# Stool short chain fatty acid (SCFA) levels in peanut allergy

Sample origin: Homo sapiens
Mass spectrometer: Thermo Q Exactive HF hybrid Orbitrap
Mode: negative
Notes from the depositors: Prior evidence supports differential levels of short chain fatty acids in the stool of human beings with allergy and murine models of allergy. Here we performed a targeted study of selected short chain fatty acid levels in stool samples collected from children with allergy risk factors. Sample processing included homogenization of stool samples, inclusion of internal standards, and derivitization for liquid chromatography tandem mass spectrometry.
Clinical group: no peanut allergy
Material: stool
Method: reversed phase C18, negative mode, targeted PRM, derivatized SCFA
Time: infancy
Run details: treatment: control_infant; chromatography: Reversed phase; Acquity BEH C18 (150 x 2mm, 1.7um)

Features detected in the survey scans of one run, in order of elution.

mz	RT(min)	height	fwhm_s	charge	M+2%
173.8286	8.74	2.6e4	31	-	-
257.9193	8.74	5.7e3	2	-	-
188.9327	8.75	8.0e3	9	-	-
174.9973	8.75	7.2e3	5	-	-
301.0321	8.75	5.6e3	7	-	-
190.9933	8.75	1.4e4	4	-	-
385.0314	8.75	6.1e3	4	-	-
487.2381	8.76	7.5e3	2	-	-
164.8969	8.76	6.8e3	24	-	-
154.9898	8.76	5.9e3	17	-	-
159.9384	8.76	8.0e3	30	-	-
471.2430	8.76	9.8e3	2	-	-
209.9210	8.76	9.6e3	5	-	-
266.9902	8.76	7.8e3	57	-	-
175.9681	8.76	7.0e3	4	-	-
481.0136	8.76	6.3e3	13	-	-
405.0177	8.76	5.7e3	10	-	-
235.9902	8.77	1.4e4	6	-	-
251.8639	8.77	9.0e3	12	-	-
311.8339	8.77	7.0e3	28	-	-
157.0499	8.77	6.3e3	7	-	-
170.9866	8.77	1.1e4	6	-	-
375.8785	8.77	8.2e3	27	-	-
213.8730	8.77	6.9e3	6	-	-
318.8754	8.77	6.4e3	8	-	-
386.9904	8.77	5.7e3	2	-	-
235.0036	8.77	5.7e3	3	-	-
170.8326	8.78	1.8e4	32	-	-
356.1120	8.78	1.2e4	2	-	-
286.9127	8.78	5.5e3	5	-	-
296.1256	8.79	1.5e4	2	-	-
170.9867	8.79	1.1e4	3	-	-
322.8873	8.79	8.1e3	38	-	-
345.0182	8.79	5.6e3	4	-	-
218.0570	8.80	7.0e3	9	-	-
282.9783	8.80	6.7e3	3	-	-
182.9768	8.80	6.2e3	2	-	-
222.9836	8.80	5.9e3	5	-	-
207.8779	8.80	5.9e3	1	-	-
196.8850	8.80	5.8e3	9	-	-
339.9089	8.80	7.0e3	14	-	-
423.0085	8.80	6.8e3	9	-	-
415.0221	8.80	5.6e3	3	-	-
254.9172	8.80	5.6e3	8	-	-
365.7717	8.80	2.0e4	4	-	-
222.8991	8.80	5.6e3	3	-	-
267.8733	8.81	3.1e4	3	-	-
361.7767	8.81	2.4e4	3	-	-
152.9776	8.81	5.8e3	3	-	-
298.8468	8.81	5.7e3	2	-	-
181.9735	8.82	2.0e4	8	-	-
455.0964	8.82	1.1e4	3	-	-
298.0871	8.82	8.9e3	2	-	-
298.8878	8.82	7.3e3	13	-	-
263.0152	8.82	6.8e3	16	-	-
174.9972	8.82	6.4e3	4	-	-
367.7692	8.82	6.2e3	2	-	-
185.0273	8.82	5.6e3	6	-	-
185.0063	8.82	5.5e3	3	-	-
379.0041	8.82	6.5e3	9	-	-
393.0199	8.82	5.8e3	3	-	-
278.9903	8.82	5.7e3	6	-	-
247.0200	8.83	6.9e3	8	-	-
213.0154	8.83	2.1e4	67	-	-
190.9933	8.83	1.5e4	7	-	-
307.8909	8.83	6.3e3	8	-	-
370.8871	8.83	5.7e3	2	-	-
345.0184	8.83	5.6e3	3	-	-
262.9926	8.83	2.5e4	17	-	-
261.0004	8.83	9.2e3	23	-	-
174.9973	8.83	7.9e3	5	-	-
272.9808	8.83	6.0e3	2	-	-
207.8778	8.83	5.8e3	2	-	-
308.9166	8.84	8.9e3	33	-	-
207.0048	8.84	6.4e3	8	-	-
170.9867	8.85	1.0e4	2	-	-
363.0091	8.85	7.7e3	15	-	-
403.8790	8.85	5.6e3	6	-	-
157.0499	8.85	6.7e3	6	-	-
226.9007	8.85	6.1e3	7	-	-
226.9275	8.85	6.0e3	4	-	-
235.9903	8.86	1.5e4	4	-	-
267.0265	8.86	6.0e3	10	-	-
427.0416	8.86	5.8e3	11	-	-
364.8785	8.86	5.6e3	2	-	-
261.0997	8.87	9.1e3	3	-	-
271.0415	8.87	7.0e3	11	-	-
281.0258	8.87	6.6e3	13	-	-
349.0296	8.87	5.8e3	3	-	-
311.0167	8.87	6.3e3	3	-	-
192.8900	8.87	6.0e3	16	-	-
321.9041	8.87	5.6e3	4	-	-
307.1053	8.88	9.3e3	2	-	-
411.0103	8.88	6.9e3	4	-	-
285.0371	8.88	7.6e3	30	-	-
405.0010	8.88	6.7e3	2	-	-
168.8356	8.89	1.3e4	31	-	-
159.1019	8.89	8.1e3	16	-	-
221.8424	8.89	5.5e3	3	-	-
271.9706	8.89	2.2e4	3	-	-
190.9932	8.89	1.5e4	1	-	-
170.9868	8.89	1.2e4	3	-	-
469.2274	8.89	7.4e3	3	-	-
301.0320	8.89	6.2e3	3	-	-
298.0871	8.90	2.4e4	3	-	-
322.1413	8.90	9.9e3	3	-	-
338.9889	8.90	6.8e3	4	-	-
283.9473	8.90	6.3e3	4	-	-
249.0193	8.90	6.0e3	11	-	-
333.0550	8.90	5.9e3	2	-	-
305.0073	8.90	1.5e4	37	-	-
387.0104	8.90	6.3e3	8	-	-
182.9768	8.90	5.7e3	1	-	-
209.9211	8.91	9.5e3	5	-	-
312.9734	8.91	7.7e3	9	-	-
321.0382	8.91	5.8e3	2	-	-
307.8910	8.91	5.8e3	5	-	-
170.9865	8.91	1.3e4	2	-	-
310.9966	8.91	6.5e3	4	-	-
168.0296	8.91	5.7e3	9	-	-
282.9782	8.91	5.6e3	5	-	-
464.1178	8.92	1.5e4	3	-	-
294.0104	8.92	9.7e3	26	-	-
299.0327	8.92	6.3e3	3	-	-
242.8748	8.92	6.3e3	10	-	-
175.9681	8.92	5.6e3	10	-	-
429.8602	8.92	5.5e3	5	-	-
261.0168	8.92	1.3e4	23	-	-
439.0959	8.92	1.2e4	3	-	-
209.9207	8.92	7.5e3	1	-	-
350.8588	8.92	6.8e3	16	-	-
329.0071	8.92	6.1e3	5	-	-
385.0312	8.93	6.5e3	3	-	-
346.9977	8.93	6.1e3	7	-	-
189.8886	8.93	5.6e3	3	-	-
251.8638	8.93	5.6e3	5	-	-
352.9884	8.93	7.4e3	18	-	-
245.0217	8.93	6.7e3	11	-	-
174.9973	8.93	6.6e3	4	-	-
347.0138	8.93	6.2e3	9	-	-
286.9126	8.93	6.1e3	9	-	-
403.8789	8.93	6.1e3	4	-	-
237.0768	8.94	6.1e3	3	-	-
209.9197	8.94	6.5e3	3	-	-
226.9002	8.94	5.6e3	6	-	-
190.9932	8.94	1.5e4	2	-	-
199.0021	8.94	6.8e3	16	-	-
218.9633	8.95	7.0e3	5	-	-
333.8987	8.95	6.4e3	8	-	-
295.0213	8.95	5.8e3	4	-	-
237.1108	8.95	1.1e4	4	-	-
170.9868	8.96	1.3e4	3	-	-
329.8389	8.96	1.1e4	59	-	-
235.0036	8.96	6.9e3	5	-	-
204.9891	8.96	5.8e3	4	-	-
155.8649	8.96	6.8e3	32	-	-
235.9903	8.97	1.5e4	3	-	-
365.0037	8.97	8.3e3	4	-	-
201.1129	8.97	7.2e3	13	-	-
311.0166	8.97	6.2e3	6	-	-
213.8729	8.97	5.7e3	3	-	-
329.1108	8.97	1.1e4	3	-	-
207.0048	8.97	5.9e3	2	-	-
199.8047	8.98	1.7e4	33	-	-
334.1026	8.98	9.8e3	3	-	-
221.8424	8.98	5.8e3	3	-	-
379.0404	8.98	5.6e3	5	-	-
208.9841	8.98	1.2e4	25	-	-
302.0918	8.98	1.2e4	3	-	-
315.0076	8.98	9.5e3	59	-	-
188.9327	8.98	7.1e3	17	-	-
186.8876	8.98	7.1e3	15	-	-
403.0220	8.98	6.9e3	6	-	-
309.9972	8.98	6.6e3	16	-	-
341.1259	8.99	3.0e4	3	-	-
194.0568	8.99	2.6e4	1	-	-
268.0765	8.99	2.5e4	3	-	-
194.9055	8.99	1.0e4	32	-	-
320.8913	8.99	9.8e3	31	-	-
181.0094	8.99	5.8e3	4	-	-
196.8849	8.99	5.7e3	7	-	-
346.9978	8.99	5.5e3	2	-	-
174.9972	8.99	8.3e3	4	-	-
277.0117	8.99	7.9e3	28	-	-
286.9764	8.99	6.7e3	5	-	-
288.9369	8.99	5.9e3	6	-	-
209.9206	9.00	7.1e3	5	-	-
262.8515	9.00	7.0e3	15	-	-
433.0125	9.00	5.9e3	2	-	-
291.2004	9.00	9.3e3	43	-	-
487.2379	9.00	7.6e3	2	-	-
387.0103	9.01	6.3e3	11	-	-
222.8992	9.01	6.2e3	2	-	-
176.9598	9.01	1.2e4	61	-	-
166.9262	9.01	9.8e3	60	-	-
209.9207	9.01	8.4e3	5	-	-
185.0063	9.01	7.0e3	5	-	-
207.0509	9.01	6.8e3	8	-	-
355.0039	9.01	6.0e3	13	-	-
235.9904	9.01	1.5e4	3	-	-
170.9868	9.01	1.2e4	6	-	-
340.2037	9.01	5.7e3	6	-	-
172.8296	9.02	1.1e4	33	-	-
207.0048	9.02	6.3e3	3	-	-
292.0111	9.02	5.6e3	3	-	-
339.9088	9.03	6.9e3	13	-	-
248.9993	9.03	8.7e3	58	-	-
325.9016	9.04	7.4e3	4	-	-
275.9064	9.04	7.0e3	11	-	-
292.9870	9.04	1.2e4	17	-	-
420.8419	9.04	1.0e4	60	-	-
200.9192	9.04	6.5e3	7	-	-
257.9192	9.04	6.1e3	2	-	-
337.1874	9.05	1.1e4	4	-	-
207.8780	9.05	5.8e3	2	-	-
310.9967	9.05	7.1e3	10	-	-
380.9998	9.05	7.0e3	2	-	-
190.9933	9.05	1.9e4	6	-	-
348.2477	9.06	7.5e3	3	-	-
235.8632	9.06	1.2e4	3	-	-
253.1084	9.07	1.3e4	10	-	-
281.0258	9.07	6.1e3	11	-	-
154.8977	9.07	6.0e3	4	-	-
226.9007	9.07	5.7e3	4	-	-
235.9906	9.07	1.4e4	5	-	-
208.0725	9.07	6.3e3	12	-	-
294.9989	9.07	6.1e3	7	-	-
471.2429	9.08	1.9e4	3	-	-
315.8337	9.08	1.2e4	32	-	-
170.9868	9.08	1.2e4	3	-	-
356.0239	9.08	6.6e3	8	-	-
256.8466	9.08	6.7e3	30	-	-
283.0578	9.08	6.6e3	4	-	-
318.8754	9.08	6.4e3	11	-	-
340.2037	9.08	6.1e3	2	-	-
196.9840	9.09	6.4e3	4	-	-
427.0415	9.09	6.1e3	5	-	-
477.0386	9.09	5.6e3	4	-	-
254.9172	9.09	5.5e3	3	-	-
176.9515	9.09	7.6e3	24	-	-
284.9972	9.09	6.2e3	4	-	-
155.9307	9.09	5.9e3	7	-	-
184.0076	9.09	5.7e3	1	-	-
168.0296	9.09	5.6e3	7	-	-
317.0434	9.10	5.8e3	2	-	-
161.9129	9.10	5.7e3	3	-	-
308.1567	9.10	2.5e4	3	-	-
206.9884	9.10	2.4e4	54	-	-
283.1346	9.10	1.3e4	3	-	-
242.8748	9.10	6.2e3	10	-	-
229.9373	9.10	6.1e3	4	-	-
345.0183	9.10	5.8e3	11	-	-
293.8853	9.11	1.5e4	59	-	-
361.0136	9.11	7.0e3	22	-	-
174.9972	9.11	6.7e3	6	-	-
411.0105	9.11	5.9e3	9	-	-
291.1666	9.11	1.0e4	3	-	-
342.0517	9.11	7.5e3	2	-	-
246.1579	9.11	7.3e3	2	-	-
247.0200	9.11	7.0e3	17	-	-
189.8886	9.11	6.3e3	5	-	-
196.8850	9.12	6.8e3	9	-	-
207.0048	9.12	5.9e3	3	-	-
164.0346	9.12	5.8e3	5	-	-
243.1481	9.13	7.8e3	3	-	-
174.9975	9.13	6.7e3	4	-	-
157.0499	9.13	6.8e3	5	-	-
333.0384	9.13	6.7e3	24	-	-
312.9733	9.13	1.1e4	6	-	-
225.9158	9.13	6.3e3	3	-	-
286.9126	9.13	6.0e3	7	-	-
329.0071	9.14	5.6e3	2	-	-
463.0231	9.14	1.0e4	47	-	-
209.9210	9.14	7.7e3	5	-	-
352.9884	9.14	6.3e3	5	-	-
477.0388	9.15	5.8e3	3	-	-
288.9370	9.15	5.6e3	2	-	-
344.9794	9.15	1.9e4	10	-	-
289.0321	9.15	1.7e4	35	-	-
228.9636	9.15	8.4e3	32	-	-
230.9890	9.15	8.2e3	6	-	-
318.9826	9.15	7.4e3	7	-	-
310.0019	9.15	6.6e3	2	-	-
321.1573	9.16	2.1e4	3	-	-
235.8633	9.16	1.1e4	2	-	-
322.8874	9.16	6.7e3	3	-	-
321.0382	9.16	6.6e3	15	-	-
314.8745	9.16	5.7e3	3	-	-
487.2380	9.16	2.2e4	3	-	-
181.9759	9.16	1.4e4	27	-	-
322.9976	9.16	7.2e3	9	-	-
317.8308	9.17	8.6e3	33	-	-
171.0657	9.17	7.9e3	4	-	-
208.0726	9.17	5.8e3	2	-	-
395.0353	9.17	8.5e3	47	-	-
207.0048	9.17	6.8e3	2	-	-
154.8978	9.17	6.3e3	5	-	-
334.9931	9.18	2.5e4	3	-	-
350.0975	9.18	1.3e4	3	-	-
152.0345	9.18	8.7e3	7	-	-
379.0042	9.18	8.0e3	14	-	-
235.0036	9.18	6.8e3	2	-	-
161.8934	9.18	6.7e3	3	-	-
318.8754	9.18	6.0e3	4	-	-
354.0405	9.18	1.3e4	3	-	-
304.0920	9.18	1.1e4	3	-	-
345.0384	9.18	8.1e3	56	-	-
443.8661	9.18	7.8e3	32	-	-
379.0405	9.18	6.9e3	9	-	-
173.0814	9.18	6.8e3	3	-	-
338.9889	9.19	1.1e4	5	-	-
289.0081	9.19	9.6e3	22	-	-
251.0513	9.19	8.3e3	18	-	-
374.0144	9.19	7.4e3	7	-	-
288.9958	9.19	6.1e3	6	-	-
207.8781	9.19	5.7e3	7	-	-
238.1112	9.19	2.5e4	3	-	-
442.8947	9.19	1.1e4	32	-	-
265.0309	9.19	8.3e3	31	-	-
339.0287	9.19	8.0e3	2	-	-
259.9341	9.19	7.8e3	31	-	-
298.8877	9.19	7.6e3	17	-	-
230.7663	9.19	2.3e4	5	-	-
332.9226	9.19	8.1e3	4	-	-
433.0127	9.19	7.8e3	6	-	-
195.0027	9.19	5.5e3	3	-	-
260.9971	9.21	2.1e4	7	-	-
283.0215	9.21	1.7e4	3	-	-
385.0111	9.21	1.7e4	4	-	-
299.0165	9.21	1.5e4	60	-	-
220.9128	9.21	1.5e4	61	-	-
322.9777	9.21	1.1e4	5	-	-
365.0047	9.21	9.5e3	9	-	-
481.0137	9.21	9.2e3	5	-	-
190.9469	9.21	8.4e3	27	-	-
188.9327	9.21	6.1e3	4	-	-
232.7642	9.21	2.8e4	5	-	-
235.9910	9.21	1.8e4	2	-	-
324.9933	9.21	1.6e4	5	-	-
300.9923	9.21	1.5e4	15	-	-
216.9928	9.21	1.5e4	18	-	-
386.9905	9.21	1.2e4	4	-	-
309.1543	9.22	3.0e4	5	-	-
448.0423	9.22	2.3e4	1	-	-
389.0062	9.22	1.7e4	4	-	-
223.9020	9.22	1.5e4	4	-	-
384.9948	9.22	1.5e4	5	-	-
354.9840	9.22	1.4e4	18	-	-
415.0218	9.22	1.3e4	4	-	-
238.9948	9.22	2.1e4	18	-	-
225.0156	9.22	2.1e4	4	-	-
202.9935	9.22	1.6e4	2	-	-
312.1421	9.23	3.2e4	4	-	-
452.9235	9.23	2.1e4	3	-	-
235.8619	9.23	2.0e4	7	-	-
351.0454	9.23	2.5e4	5	-	-
283.0495	9.23	2.4e4	3	-	-
283.2193	9.23	2.4e4	3	-	-
321.1770	9.23	2.2e4	4	-	-
178.9772	9.24	3.0e4	7	-	-
393.0922	9.24	1.8e4	3	-	-
289.0123	9.25	2.9e4	10	-	-
151.0393	9.25	2.7e4	16	-	-
279.0073	9.25	2.6e4	16	-	-
199.8992	9.25	2.0e4	12	-	-
310.1623	9.26	3.0e4	4	-	-
337.0135	9.26	2.9e4	20	-	-
356.9998	9.26	2.4e4	5	-	-
361.8729	9.26	1.9e4	7	-	-
190.8880	9.26	1.9e4	9	-	-
317.0069	9.26	2.8e4	4	-	-
162.0190	9.26	2.6e4	4	-	-
241.8827	9.26	2.4e4	2	-	-
235.0202	9.26	1.9e4	7	-	-
301.0121	9.27	2.5e4	3	-	-
415.0219	9.27	2.5e4	3	-	-
193.0090	9.27	1.3e4	13	-	-
241.1358	9.28	3.1e4	3	-	-
234.7616	9.28	2.1e4	5	-	-
187.0971	9.28	2.1e4	1	-	-
294.9823	9.28	1.5e4	13	-	-
331.9329	9.28	2.4e4	14	-	-
296.8907	9.28	1.7e4	2	-	-
189.9207	9.29	1.9e4	6	-	-
269.0422	9.29	1.5e4	11	-	-
281.0058	9.29	1.4e4	2	-	-
252.9907	9.29	1.3e4	12	-	-
315.8337	9.29	1.1e4	12	-	-
178.9932	9.29	8.0e3	12	-	-
178.8149	9.29	2.7e4	7	-	-
260.9970	9.29	1.8e4	7	-	-
180.8991	9.29	1.2e4	8	-	-
256.8465	9.29	1.1e4	2	-	-
257.0020	9.29	7.5e3	5	-	-
160.9147	9.29	6.1e3	2	-	-
365.8842	9.29	2.5e4	13	-	-
200.9978	9.29	1.6e4	12	-	-
241.8922	9.29	1.4e4	12	-	-
348.9933	9.29	1.2e4	11	-	-
263.0127	9.29	1.1e4	5	-	-
